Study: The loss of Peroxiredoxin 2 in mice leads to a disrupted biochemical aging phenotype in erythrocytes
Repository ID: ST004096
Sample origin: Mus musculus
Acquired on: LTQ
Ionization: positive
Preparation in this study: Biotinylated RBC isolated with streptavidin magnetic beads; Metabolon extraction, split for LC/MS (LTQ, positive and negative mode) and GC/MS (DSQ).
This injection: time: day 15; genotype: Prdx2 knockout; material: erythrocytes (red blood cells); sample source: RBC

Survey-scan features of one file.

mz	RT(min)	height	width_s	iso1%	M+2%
568.1	4.84	1.4e5	2	-	-
556.3	4.84	1.4e5	2	-	-
562.4	4.84	1.4e5	3	-	-
656.8	4.84	1.3e5	2	-	-
767.0	4.84	1.1e5	2	-	-
775.9	4.84	8.5e4	2	55	-
641.2	4.84	8.2e4	3	-	-
544.4	4.84	8.0e4	3	-	-
652.3	4.85	3.4e5	2	-	-
659.6	4.85	3.0e5	2	-	-
653.1	4.85	2.6e5	2	-	-
675.1	4.85	2.3e5	1	-	-
667.8	4.85	2.2e5	2	-	-
660.4	4.85	2.2e5	3	63	30
654.0	4.85	2.2e5	2	-	-
638.4	4.85	1.7e5	4	-	-
787.9	4.85	1.4e5	2	-	-
788.8	4.85	1.3e5	1	37	-
648.3	4.85	1.0e5	2	-	-
574.3	4.85	1.0e5	2	-	-
649.3	4.85	9.8e4	3	-	-
784.4	4.85	9.8e4	2	-	-
563.3	4.85	9.2e4	2	-	-
674.3	4.86	2.7e5	2	-	-
667.0	4.86	2.6e5	2	-	-
580.7	4.86	2.5e5	2	37	-
675.8	4.86	2.1e5	2	27	-
681.7	4.86	1.9e5	2	-	-
593.1	4.86	1.5e5	3	-	-
682.5	4.86	1.5e5	2	-	-
664.2	4.86	1.3e5	2	40	-
798.5	4.86	1.1e5	2	-	-
678.8	4.86	9.6e4	2	-	-
806.6	4.86	9.5e4	2	-	-
796.7	4.86	8.8e4	2	-	-
671.6	4.86	7.9e4	2	-	-
814.4	4.86	7.7e4	1	-	-
582.4	4.86	7.7e4	4	-	-
689.5	4.86	1.8e5	2	-	-
690.7	4.86	1.5e5	2	-	-
